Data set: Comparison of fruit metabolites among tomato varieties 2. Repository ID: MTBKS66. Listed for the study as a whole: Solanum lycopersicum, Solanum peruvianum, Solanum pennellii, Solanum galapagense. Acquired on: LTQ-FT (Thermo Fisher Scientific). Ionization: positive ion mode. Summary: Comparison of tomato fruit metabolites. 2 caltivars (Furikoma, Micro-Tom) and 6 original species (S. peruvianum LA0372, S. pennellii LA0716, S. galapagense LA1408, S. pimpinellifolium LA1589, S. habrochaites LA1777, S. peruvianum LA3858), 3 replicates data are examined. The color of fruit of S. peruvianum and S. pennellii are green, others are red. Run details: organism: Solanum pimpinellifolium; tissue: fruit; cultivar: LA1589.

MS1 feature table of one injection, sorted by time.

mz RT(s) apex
415.201 133 8.1e3
376.034 133 7.8e3
378.036 137 8.6e4
610.274 137 8.4e4
376.039 137 8.2e4
267.951 137 7.8e4
553.264 137 5.2e4
570.327 137 4.9e4
269.948 137 2.8e4
834.414 137 2.3e4
811.438 137 2.1e4
313.992 137 1.9e4
1114.562 137 1.7e4
415.450 137 1.6e4
539.620 137 1.5e4
821.411 137 1.4e4
215.848 137 1.1e4
1102.708 139 5.9e4
540.614 139 4.9e4
811.385 139 2.6e4
415.198 139 2.4e4
1361.267 139 2.0e4
553.589 139 1.2e4
376.039 144 5.7e4
307.950 144 3.2e3
821.916 150 8.4e3
811.454 152 5.4e3
1217.578 153 1.9e4
625.278 155 9.5e3
1360.769 155 8.0e3
308.978 155 5.3e3
267.951 158 6.6e4
311.002 158 6.6e4
611.278 158 1.0e4
541.283 158 6.7e3
818.899 158 6.0e3
310.007 158 5.8e3
313.993 160 1.4e4
1217.511 160 5.4e3
810.846 163 6.3e3
312.995 163 2.9e3
610.244 164 3.8e3
834.917 166 1.4e4
540.603 166 5.6e3
309.988 166 5.3e3
810.970 166 4.9e3
571.330 169 7.6e3
812.923 172 7.6e3
570.315 174 3.9e3
811.385 177 1.9e4
309.000 177 6.8e3
309.005 180 8.4e4
378.036 180 7.3e4
267.951 180 7.1e4
376.039 180 6.4e4
540.614 180 2.5e4
415.450 180 2.0e4
553.933 180 1.9e4
308.006 180 1.6e4
830.395 180 1.3e4
609.242 180 1.3e4
269.809 180 1.1e4
378.031 180 1.0e4
539.606 180 1.0e4
269.812 180 9.9e3
312.005 180 6.9e3
811.453 180 6.3e3
810.379 182 4.8e4
625.278 182 1.1e4
1123.640 182 1.1e4
553.588 182 9.2e3
609.291 185 6.9e4
267.951 185 6.2e4
612.292 185 1.3e4
1495.780 185 1.2e4
539.624 185 8.9e3
810.468 185 5.8e3
235.190 185 4.6e3
1139.659 190 1.8e4
810.936 191 3.0e4
1217.557 191 2.6e4
380.034 191 2.2e4
1115.565 191 1.2e4
1217.513 191 5.9e3
265.955 193 4.2e4
308.007 193 1.1e4
810.883 194 4.9e4
1361.267 194 1.1e4
821.412 194 8.6e3
810.345 194 8.3e3
311.002 196 5.2e4
380.028 196 4.1e3
610.263 198 1.7e4
313.993 198 1.0e4
236.181 199 3.9e3
612.292 202 6.6e3
265.954 204 6.7e4
1362.277 204 6.1e3
610.314 204 4.6e3
811.438 206 8.5e3
235.175 206 3.5e3
267.952 207 3.8e4
415.199 209 1.5e4
376.034 209 1.0e4
609.318 209 6.4e3
570.332 210 1.8e4
267.951 217 6.2e4
553.263 217 4.7e4
570.828 217 3.2e4
269.948 217 2.7e4
1217.569 217 2.5e4
311.992 217 2.5e4
312.999 217 1.9e4
553.932 217 1.6e4
611.279 217 1.6e4
1361.273 217 1.5e4
553.253 217 1.3e4
377.042 217 1.1e4
309.001 217 1.1e4
811.581 217 6.8e3
265.954 218 6.5e4
1114.556 218 1.3e4
810.467 221 5.1e3
1125.691 223 8.9e3
1123.642 223 6.6e3
309.988 223 5.8e3
821.910 225 8.6e3
269.948 228 1.6e4
269.813 229 7.9e3
539.614 231 1.1e4
811.452 231 5.8e3
415.450 233 1.2e4
1217.509 233 7.2e3
1102.664 233 6.8e3
307.991 233 4.1e3
265.954 234 6.8e4
269.948 234 1.7e4
553.933 234 1.2e4
818.897 234 7.6e3
810.379 236 6.8e4
309.005 236 5.6e4
834.915 236 1.8e4
378.039 237 4.7e4
818.927 239 3.2e4
570.332 239 1.8e4
610.262 241 1.3e4
215.850 241 5.9e3
553.268 242 3.5e4
829.904 242 1.7e4
1218.589 242 8.8e3
1103.726 244 9.9e3
236.184 245 3.1e4
625.282 245 6.2e3
553.602 247 2.8e4
1218.516 249 4.8e3
1115.569 250 1.2e4
1125.694 250 8.0e3
267.951 252 5.3e4
609.241 252 8.7e3
641.272 253 7.2e3
310.007 253 5.3e3
570.315 253 3.1e3
312.002 255 3.3e3
1361.767 256 1.0e4
1080.893 256 7.9e3
571.329 256 7.3e3
268.955 256 5.2e3
376.034 258 7.8e3
821.915 258 7.1e3
309.005 260 4.6e4
378.031 261 8.4e3
579.272 261 7.8e3
1080.557 261 6.2e3
236.178 261 4.3e3
269.811 263 7.6e3
311.002 264 5.5e4
553.263 264 4.3e4
610.296 264 1.6e4
1115.052 264 1.6e4
1361.269 264 1.3e4
539.616 264 1.2e4
810.848 264 6.3e3
810.467 264 6.1e3
377.042 269 8.4e3
812.919 269 6.0e3
570.315 269 5.9e3
1123.640 269 4.1e3
1140.665 271 1.2e4
376.034 271 8.4e3
379.040 271 8.2e3
553.587 271 6.4e3
236.185 274 2.8e4
359.748 274 9.1e3
609.292 275 6.3e4
269.949 275 1.7e4
1114.569 275 1.2e4
415.200 275 1.2e4
625.279 275 1.1e4
612.292 275 9.6e3
609.242 277 9.4e3
812.930 277 6.5e3
312.000 277 5.7e3
1361.292 277 5.3e3
1101.695 279 5.4e4
811.452 279 7.1e3
310.006 279 3.2e3
269.813 280 7.1e3
821.918 280 6.8e3
818.899 280 3.9e3
359.741 282 8.0e3
579.271 282 6.2e3
818.394 285 4.9e3
539.625 287 7.4e3
1115.068 290 1.9e4
819.920 290 9.4e3
821.414 290 8.0e3
610.315 291 3.8e3
811.387 295 1.6e4
1361.778 295 1.0e4
1080.557 298 9.6e3
1115.012 298 4.3e3
415.451 299 1.1e4
607.271 299 1.1e4
267.951 301 6.0e4
810.380 301 5.8e4
553.262 301 3.4e4
1123.640 301 8.5e3
821.912 301 8.3e3
810.846 301 5.1e3
1495.789 302 9.7e3
267.947 304 4.0e3
609.292 306 6.8e4
811.903 307 1.2e4
311.992 309 1.4e4
1361.279 309 1.1e4
821.411 309 8.8e3
609.242 310 9.9e3
269.813 310 8.2e3
548.272 310 6.5e3
818.418 312 8.1e4
267.952 312 7.6e4
265.954 312 6.8e4
553.267 312 6.1e4
376.039 312 5.6e4
1102.712 312 4.8e4
540.614 312 2.9e4
415.199 312 2.2e4
269.948 312 1.8e4
834.917 312 1.6e4
811.438 312 1.6e4
269.810 312 1.2e4
1125.692 314 8.8e3
1362.269 314 8.2e3
1217.511 314 7.2e3
215.849 315 7.9e3
810.936 317 3.0e4
1114.552 317 1.4e4
1118.722 317 1.1e4
810.379 318 5.0e4
1119.740 318 1.0e4
309.001 318 7.4e3
1218.514 318 6.9e3
1124.642 320 6.0e3
307.991 320 5.1e3
810.971 321 4.1e3
380.035 323 1.2e4
1218.585 323 1.1e4
539.614 323 9.5e3
269.809 323 7.7e3
539.622 325 1.1e4
377.043 325 9.3e3
609.242 325 8.1e3
309.995 329 5.7e4
553.932 329 1.5e4
819.921 331 9.3e3
810.845 331 3.6e3
1139.658 333 1.6e4
611.295 334 7.2e4
267.953 337 4.1e4
1114.556 339 1.3e4
1080.557 339 8.5e3
609.242 341 1.2e4
267.948 341 5.5e3
553.264 342 4.2e4
1361.266 342 1.6e4
1119.746 342 6.9e3
579.271 342 6.8e3
553.253 344 8.8e3
309.987 344 4.8e3
830.397 345 1.2e4
266.957 347 6.6e3
1103.708 349 1.5e4
1118.734 349 1.3e4
1361.771 349 1.1e4
359.746 349 8.9e3
1102.664 349 7.0e3
307.990 349 4.8e3
810.396 350 7.8e4
236.184 350 3.3e4
311.992 350 1.9e4
612.292 350 1.0e4
265.954 352 6.4e4
553.599 352 3.7e4
570.327 352 3.2e4
415.199 352 2.1e4
834.918 352 1.5e4
313.993 352 1.5e4
415.449 352 1.5e4
539.609 352 1.2e4
625.280 352 1.0e4
539.625 352 9.8e3
1217.507 352 6.0e3
1219.563 352 5.6e3
308.998 352 5.0e3
313.000 355 1.2e4
269.809 355 7.2e3
269.812 355 7.2e3
1119.733 357 9.2e3
310.998 357 5.0e3
609.242 363 8.7e3
311.992 365 1.6e4
610.264 365 1.2e4
609.302 368 7.2e4
609.311 368 1.6e4
464.142 372 6.0e4
473.169 372 3.4e4
1102.696 372 2.5e4
147.076 372 2.3e4
310.113 373 6.1e4
811.271 373 4.2e4
814.282 373 2.8e4
679.229 375 7.2e4
266.123 375 3.0e4
163.054 375 2.8e4
385.170 375 2.2e4
307.102 375 2.2e4
284.080 376 5.9e4
289.092 376 4.4e4
520.187 376 1.9e4
667.217 376 1.6e4
234.097 378 7.6e4
391.145 378 6.6e4
361.134 378 4.4e4
384.150 378 2.8e4
145.050 378 1.9e4
650.209 378 1.5e4
380.032 380 6.2e4
219.027 380 5.6e4
517.176 380 2.9e4
284.134 381 3.0e4
723.179 383 1.9e4
249.206 384 4.5e4
476.161 384 3.5e4
378.039 384 2.0e4
446.186 386 8.9e4
380.031 388 6.4e4
1174.399 389 5.7e4
364.269 389 4.7e4
1065.306 389 4.3e4
1044.375 389 3.5e4
1027.350 391 8.5e4
523.185 391 4.7e4
1370.466 391 2.4e4
286.092 392 3.8e4
157.096 392 1.6e4
159.051 394 5.1e4
1106.372 394 4.8e4
339.114 394 4.7e4
843.280 394 4.5e4
200.078 394 3.2e4
702.263 396 6.0e4
724.196 398 3.3e4
515.081 401 2.5e4
236.184 404 2.4e4
652.229 406 5.3e4
847.292 406 2.4e4
324.207 406 1.3e4
522.203 407 8.9e4
295.102 407 7.4e4
1101.693 407 5.2e4
204.087 407 3.0e4
609.270 409 4.5e4
351.069 409 4.5e4
330.139 409 2.8e4
294.264 409 2.7e4
460.166 409 2.1e4
540.612 409 1.7e4
1027.381 411 4.1e4
195.088 413 1.8e4
611.286 413 1.6e4
610.212 413 1.0e4
324.059 416 7.4e4
325.043 416 5.8e4
430.191 417 7.2e4
1495.791 417 4.3e4
620.195 419 4.8e4
364.065 420 4.6e4
268.104 424 7.0e4
626.209 424 3.2e4
361.053 424 2.9e4
